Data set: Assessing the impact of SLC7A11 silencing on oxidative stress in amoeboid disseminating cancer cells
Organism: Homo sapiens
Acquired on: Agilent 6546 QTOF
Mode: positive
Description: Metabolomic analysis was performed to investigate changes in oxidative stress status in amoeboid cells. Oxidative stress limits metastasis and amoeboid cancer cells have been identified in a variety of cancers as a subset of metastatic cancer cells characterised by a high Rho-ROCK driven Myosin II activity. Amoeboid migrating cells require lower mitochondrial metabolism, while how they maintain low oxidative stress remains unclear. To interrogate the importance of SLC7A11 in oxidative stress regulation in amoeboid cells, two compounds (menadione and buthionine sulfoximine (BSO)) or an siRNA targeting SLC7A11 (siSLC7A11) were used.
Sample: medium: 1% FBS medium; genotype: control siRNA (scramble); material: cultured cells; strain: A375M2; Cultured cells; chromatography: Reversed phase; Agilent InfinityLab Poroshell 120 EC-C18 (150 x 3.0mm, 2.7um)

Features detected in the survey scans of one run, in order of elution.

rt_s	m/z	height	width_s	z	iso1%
172	131.472	8.3e3	11	-	-
172	145.945	8.1e3	10	-	-
172	258.918	6.1e3	13	-	-
172	119.964	5.9e3	10	-	-
173	138.972	2.0e4	7	-	-
173	220.909	1.4e4	11	-	-
173	144.946	1.4e4	11	-	-
173	334.890	1.1e4	10	-	-
173	243.912	8.7e3	11	-	-
173	140.970	7.2e3	5	-	-
173	448.870	7.2e3	7	-	-
173	221.910	7.0e3	10	-	-
173	201.420	6.6e3	9	-	-
173	143.969	6.4e3	12	-	-
173	244.911	6.4e3	9	-	-
173	145.447	6.3e3	7	-	-
173	222.942	5.4e3	10	-	-
174	288.898	1.1e4	13	-	-
174	142.923	7.2e3	6	-	-
175	430.947	7.5e3	4	-	-
175	222.889	6.6e3	4	-	-
175	356.883	6.3e3	5	-	-
175	959.963	6.2e3	6	-	-
176	310.891	1.3e4	5	-	-
176	126.127	9.0e3	7	-	-
176	144.101	6.9e3	6	-	-
176	218.185	6.0e3	8	-	-
176	446.853	5.7e3	4	-	-
176	446.865	5.3e3	3	-	-
177	272.944	2.1e4	5	-	-
177	332.873	1.2e4	5	-	-
177	400.860	9.4e3	5	-	-
177	204.956	7.7e3	4	-	-
177	536.837	6.0e3	7	-	-
177	300.895	5.2e3	9	-	-
177	263.146	5.2e3	7	-	-
178	164.920	1.8e4	5	-	-
178	408.918	1.1e4	4	-	-
178	680.866	1.1e4	5	-	-
178	748.854	1.0e4	5	-	-
178	544.892	8.6e3	4	-	-
178	672.811	8.0e3	5	-	-
178	340.930	8.0e3	4	-	-
178	468.848	7.9e3	4	-	-
178	612.879	7.7e3	4	-	-
178	288.918	7.7e3	5	-	-
178	740.799	7.4e3	5	-	-
178	808.786	7.4e3	5	-	-
178	604.825	7.1e3	5	-	-
178	476.905	6.9e3	4	-	-
178	884.826	6.8e3	5	-	-
178	944.746	6.1e3	3	-	-
178	280.872	5.2e3	5	-	-
179	490.842	2.5e4	4	-	-
179	422.855	2.2e4	4	-	-
179	906.823	2.1e4	5	-	-
179	626.816	1.9e4	4	-	-
179	762.790	1.9e4	4	-	-
179	558.829	1.9e4	4	-	-
179	694.803	1.8e4	5	-	-
179	830.777	1.5e4	4	-	-
179	898.764	1.2e4	4	-	-
179	332.885	1.2e4	5	-	-
179	446.887	1.1e4	4	-	-
179	816.839	8.0e3	5	-	-
179	514.873	7.7e3	4	-	-
179	786.822	7.6e3	4	-	-
179	582.859	7.1e3	5	-	-
179	846.744	7.0e3	4	-	-
179	876.773	7.0e3	5	-	-
179	302.853	6.4e3	4	-	-
179	294.937	6.3e3	4	-	-
179	438.828	6.1e3	4	-	-
179	952.815	6.1e3	4	-	-
179	922.792	5.7e3	4	-	-
179	162.951	5.3e3	5	-	-
180	498.899	2.6e4	5	-	-
180	974.810	1.7e4	4	-	-
180	966.752	1.0e4	4	-	-
180	378.898	9.8e3	4	-	-
180	718.834	9.2e3	4	-	-
180	854.807	8.9e3	4	-	-
180	1034.739	8.1e3	4	-	-
180	650.847	8.0e3	5	-	-
180	106.950	7.3e3	5	-	-
180	1110.784	6.7e3	4	-	-
180	710.774	6.2e3	4	-	-
181	202.885	6.0e3	4	-	-
182	328.852	2.1e4	6	-	-
182	288.859	1.7e4	6	-	-
182	180.903	1.1e4	5	-	-
182	396.839	9.3e3	6	-	-
182	736.773	6.6e3	6	-	-
183	306.870	1.2e4	4	-	-
183	244.869	1.0e4	4	-	-
183	364.827	6.1e3	4	-	-
191	206.055	1.6e4	16	-	-
191	285.995	6.2e3	5	-	-
191	228.037	5.4e3	6	-	-
192	367.138	7.2e3	4	-	-
